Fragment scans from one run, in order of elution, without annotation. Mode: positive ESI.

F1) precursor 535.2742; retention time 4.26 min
126.0270 <93> 148.0079 <422> 208.0672 <91> 227.1447 <83> 319.2426 <139> 337.2531 <435> 338.2581 <108> 395.2564 <258> 413.2665 <268> 462.2667 <999> 463.2683 <330> 464.2721 <126> 480.2783 <85> 484.2477 <345> 500.2126 <176> 502.2570 <267> 518.2308 <131> 520.2681 <192>

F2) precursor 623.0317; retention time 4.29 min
289.9442 <77> 290.9299 <52> 331.9555 <123> 333.9490 <49> 351.9603 <102> 353.9559 <54> 393.9698 <254> 413.9762 <159> 415.9729 <155> 455.9884 <211> 457.9875 <62> 475.9941 <256> 477.9886 <405> 478.9860 <50> 540.0067 <999> 541.0086 <139> 558.0173 <356> 623.0310 <939>

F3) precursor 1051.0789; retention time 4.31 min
462.2660 <516> 463.2297 <53> 463.2724 <118> 480.2779 <266> 481.2837 <125> 498.2863 <369> 499.2938 <105> 500.2904 <46> 516.2980 <269> 517.3015 <79> 520.2715 <95> 538.2802 <999> 539.2886 <267> 540.2764 <73> 560.2687 <75> 1031.5947 <152> 1032.5984 <145> 1033.5699 <46>

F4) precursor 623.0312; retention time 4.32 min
269.9397 <51> 287.9463 <54> 289.9444 <90> 331.9540 <150> 351.9608 <92> 393.9711 <249> 413.9777 <166> 415.9730 <149> 455.9876 <201> 457.9854 <67> 475.9927 <254> 477.9901 <411> 478.9863 <62> 540.0053 <999> 541.0074 <117> 558.0189 <340> 559.0233 <59> 623.0317 <969>

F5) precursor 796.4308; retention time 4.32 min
319.2367 <80> 337.2504 <235> 413.2760 <66> 462.2666 <999> 463.2627 <297> 464.2632 <117> 480.2703 <273> 481.2753 <156> 498.2919 <179> 500.2071 <134> 502.2576 <84> 520.2668 <280> 538.2841 <900> 539.2803 <224> 540.2806 <74> 554.2448 <76> 560.2662 <229> 561.2576 <70>

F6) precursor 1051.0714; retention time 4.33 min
462.2681 <331> 463.2648 <67> 464.2771 <38> 480.2796 <265> 481.2806 <94> 482.2804 <47> 498.2840 <254> 499.2992 <65> 516.3021 <223> 520.2650 <73> 538.1617 <51> 538.2807 <999> 539.2858 <232> 540.2775 <62> 560.2563 <41> 1031.6022 <117> 1032.5802 <73> 1033.6167 <40>

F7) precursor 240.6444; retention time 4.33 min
105.0413 <108> 105.0773 <118> 108.0141 <213> 119.0901 <163> 126.0256 <999> 142.0760 <120> 143.0891 <234> 145.1054 <236> 159.1194 <189> 161.1358 <177> 183.1222 <127> 185.1372 <115> 195.1122 <114> 197.1269 <129> 199.1534 <114> 211.1550 <154> 213.1646 <237> 225.1523 <137>

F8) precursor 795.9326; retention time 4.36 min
337.2490 <117> 462.2616 <746> 463.2686 <355> 464.2703 <129> 480.2636 <235> 481.2735 <116> 498.2777 <227> 500.1952 <118> 502.2673 <140> 520.2468 <181> 520.2719 <264> 521.2722 <169> 538.2821 <999> 539.2879 <362> 540.2866 <199> 554.2425 <129> 560.2637 <304> 561.2752 <212>

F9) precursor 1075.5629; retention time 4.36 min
462.2683 <225> 480.2691 <128> 498.2930 <152> 499.2941 <131> 506.2962 <213> 516.3017 <132> 538.2282 <219> 538.2770 <739> 539.2823 <401> 542.3118 <240> 560.2628 <999> 560.3191 <302> 561.2621 <382> 562.2549 <112> 1053.5405 <148> 1053.5840 <132> 1054.5724 <197> 1057.5446 <138>

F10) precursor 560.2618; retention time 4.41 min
95.0903 <19> 109.1079 <23> 149.0979 <28> 159.1168 <30> 170.0554 <19> 209.1430 <26> 255.2111 <38> 328.2415 <19> 337.2434 <29> 415.3239 <49> 517.7499 <20> 522.2158 <22> 524.2230 <33> 554.2101 <41> 554.2579 <44> 557.2504 <21> 558.2399 <35> 560.2614 <999>

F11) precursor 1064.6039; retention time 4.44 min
337.2531 <178> 462.1844 <77> 462.2714 <999> 463.2716 <205> 480.2832 <675> 481.2715 <128> 498.2547 <183> 498.2876 <238> 499.2853 <111> 500.2892 <97> 516.2960 <255> 520.2682 <123> 538.2792 <407> 539.2794 <85> 540.2708 <90> 560.2647 <277> 561.2742 <132> 1051.5432 <121>

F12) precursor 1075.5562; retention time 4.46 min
462.2695 <101> 463.2622 <51> 498.2973 <40> 500.1988 <56> 502.2549 <58> 520.2639 <61> 521.2807 <46> 538.2769 <259> 539.2775 <187> 540.2689 <46> 554.2277 <55> 560.1566 <110> 560.2632 <999> 561.2491 <299> 562.2266 <89> 562.2769 <102> 677.1781 <37> 1075.5425 <45>

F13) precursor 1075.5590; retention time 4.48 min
337.2534 <38> 462.2618 <60> 480.2871 <42> 498.2790 <39> 501.2077 <43> 502.2809 <53> 520.2672 <91> 538.2897 <271> 539.2850 <116> 540.2983 <44> 560.1166 <46> 560.2626 <999> 560.3621 <40> 561.2720 <288> 562.2303 <83> 782.7488 <51> 1075.5693 <91>

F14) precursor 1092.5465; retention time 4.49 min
462.2693 <107> 480.2731 <119> 491.2277 <64> 498.3020 <56> 520.2853 <56> 538.2818 <171> 539.2869 <105> 540.2819 <60> 560.1705 <73> 560.2647 <999> 561.2565 <278> 562.2693 <165> 571.1954 <66> 1075.5143 <64> 1075.5736 <117> 1076.5687 <82> 1077.5211 <91> 1092.5413 <235>

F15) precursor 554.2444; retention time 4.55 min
148.0095 <128> 160.0052 <75> 178.0186 <999> 179.0238 <47> 180.0108 <57> 474.3223 <52> 498.2682 <140> 499.2670 <62> 500.2285 <48> 516.2764 <250> 517.2651 <113> 518.2766 <93> 534.2885 <137> 535.2991 <66> 536.2137 <72> 537.2460 <52> 552.2899 <56> 554.2438 <627>

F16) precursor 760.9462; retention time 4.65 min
201.1670 <27> 339.2692 <37> 462.2659 <73> 464.2811 <999> 465.2855 <351> 466.2808 <81> 480.2833 <27> 482.2950 <133> 483.2983 <38> 486.2615 <281> 487.2649 <80> 500.2926 <25> 504.2784 <306> 505.2766 <82> 506.2825 <27> 522.2850 <584> 523.2880 <215> 524.2921 <55>

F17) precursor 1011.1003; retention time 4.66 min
462.2655 <157> 464.2814 <999> 465.2838 <312> 466.2848 <104> 480.2785 <139> 482.2912 <429> 483.2957 <134> 486.2675 <43> 498.2871 <152> 500.2978 <175> 501.3048 <41> 504.2721 <86> 516.3031 <78> 522.2852 <939> 523.2879 <279> 524.2850 <110> 999.6091 <94> 1000.6079 <52>

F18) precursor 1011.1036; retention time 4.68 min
462.2662 <232> 463.2711 <56> 464.2824 <999> 465.2842 <305> 466.2836 <104> 480.2759 <155> 482.2927 <526> 483.2946 <171> 484.2929 <52> 498.2844 <183> 500.3015 <164> 501.3050 <77> 504.2771 <90> 516.2921 <94> 522.2833 <892> 523.2878 <280> 524.2795 <104> 999.6099 <91>

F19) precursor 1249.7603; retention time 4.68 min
464.2806 <999> 465.2877 <402> 466.2847 <101> 482.1497 <28> 482.1803 <41> 482.2933 <965> 483.2959 <221> 484.2937 <80> 500.1759 <29> 500.3052 <447> 501.3072 <145> 502.3137 <58> 981.5673 <40> 982.6091 <32> 999.6058 <636> 1000.6089 <358> 1001.6054 <199> 1002.6066 <70>

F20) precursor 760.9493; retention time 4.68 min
337.2521 <30> 339.2632 <25> 462.2670 <87> 463.2691 <33> 464.2818 <999> 465.2853 <296> 466.2912 <84> 482.2932 <168> 483.2930 <46> 486.2647 <193> 487.2680 <77> 500.3028 <30> 504.1955 <24> 504.2734 <242> 505.2730 <53> 522.2852 <524> 523.2868 <170> 524.2903 <67>

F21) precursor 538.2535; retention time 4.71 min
148.0087 <114> 184.0805 <25> 187.0926 <21> 385.2959 <30> 395.2584 <54> 396.2484 <25> 413.2674 <55> 443.2940 <25> 461.3212 <74> 484.2471 <70> 502.2196 <120> 503.2469 <38> 504.1746 <23> 520.1257 <25> 520.2363 <197> 521.2359 <78> 522.2310 <29> 538.2491 <999>

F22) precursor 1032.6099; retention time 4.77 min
339.2721 <25> 399.3281 <119> 400.3288 <32> 417.3364 <122> 418.3433 <27> 464.2815 <999> 465.2839 <317> 466.2823 <111> 467.2910 <28> 482.2946 <183> 483.2979 <67> 484.2897 <21> 497.2821 <28> 500.3027 <86> 501.3093 <23>

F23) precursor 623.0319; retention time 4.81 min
289.9416 <67> 291.9401 <50> 331.9540 <134> 351.9603 <88> 353.9555 <51> 393.9712 <224> 395.9652 <50> 413.9752 <154> 415.9702 <151> 455.9874 <209> 457.9827 <60> 475.9937 <251> 477.9898 <416> 540.0052 <999> 541.0094 <111> 558.0174 <338> 559.0242 <46> 623.0320 <925>

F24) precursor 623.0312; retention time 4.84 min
287.9481 <56> 289.9437 <71> 331.9539 <126> 351.9583 <102> 353.9529 <48> 373.9648 <60> 393.9712 <225> 413.9764 <167> 415.9723 <130> 455.9871 <211> 457.9868 <67> 475.9932 <223> 477.9883 <428> 478.9840 <48> 540.0056 <999> 541.0036 <119> 558.0165 <315> 623.0310 <918>

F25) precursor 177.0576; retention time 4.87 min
111.0510 <46> 115.0614 <25> 120.9942 <31> 121.0338 <635> 122.0411 <62> 148.9583 <27> 148.9888 <56> 149.0274 <999> 150.0318 <183> 160.0922 <21> 167.0465 <33> 169.0344 <22>

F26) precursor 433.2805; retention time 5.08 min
114.0739 <35> 121.1096 <51> 131.1131 <38> 134.0999 <31> 136.0659 <189> 137.0504 <999> 138.0555 <69> 147.1154 <35> 184.0451 <46> 184.0782 <80> 261.1987 <28> 261.2300 <27> 279.2323 <52> 350.1337 <31> 415.2638 <27> 431.1582 <37> 431.2545 <146> 431.2759 <145>

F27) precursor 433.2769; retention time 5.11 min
121.0794 <44> 136.0626 <76> 137.0504 <999> 137.1380 <43> 145.1042 <55> 152.0610 <62> 168.0654 <47> 169.1145 <42> 171.1289 <60> 184.0797 <151> 242.0906 <49> 243.1701 <42> 265.1578 <42> 333.1242 <42> 336.1891 <43> 415.2795 <87> 431.1922 <43> 431.2782 <241>

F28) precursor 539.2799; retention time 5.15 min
104.1122 <151> 105.1173 <90> 107.0888 <53> 148.0090 <506> 184.0754 <999> 185.0778 <95> 227.1364 <73> 295.1949 <55> 312.1208 <141> 337.2658 <77> 395.2535 <160> 413.2599 <134> 484.2552 <153> 486.2407 <62> 502.2619 <145> 503.2249 <63> 503.2520 <69> 520.2424 <69>

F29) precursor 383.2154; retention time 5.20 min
107.0715 <43> 130.0870 <51> 135.1193 <49> 140.1074 <63> 154.1214 <111> 155.1279 <65> 172.1369 <123> 184.0744 <44> 198.2122 <65> 210.1831 <79> 228.1977 <999> 228.9558 <45> 229.1942 <104> 234.0943 <61> 241.0946 <45> 262.1054 <50> 267.1251 <51> 307.2157 <44>

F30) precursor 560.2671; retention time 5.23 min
104.1133 <79> 136.0645 <60> 140.0678 <66> 142.9406 <77> 184.0778 <545> 185.0793 <60> 186.0671 <70> 187.1233 <63> 189.1306 <81> 203.1316 <57> 212.0636 <55> 243.1132 <55> 243.1499 <79> 375.2480 <87> 402.7150 <55> 455.2182 <57> 542.2970 <68> 560.2656 <999>

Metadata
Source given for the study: animalia
Acquired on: maXis
Preparation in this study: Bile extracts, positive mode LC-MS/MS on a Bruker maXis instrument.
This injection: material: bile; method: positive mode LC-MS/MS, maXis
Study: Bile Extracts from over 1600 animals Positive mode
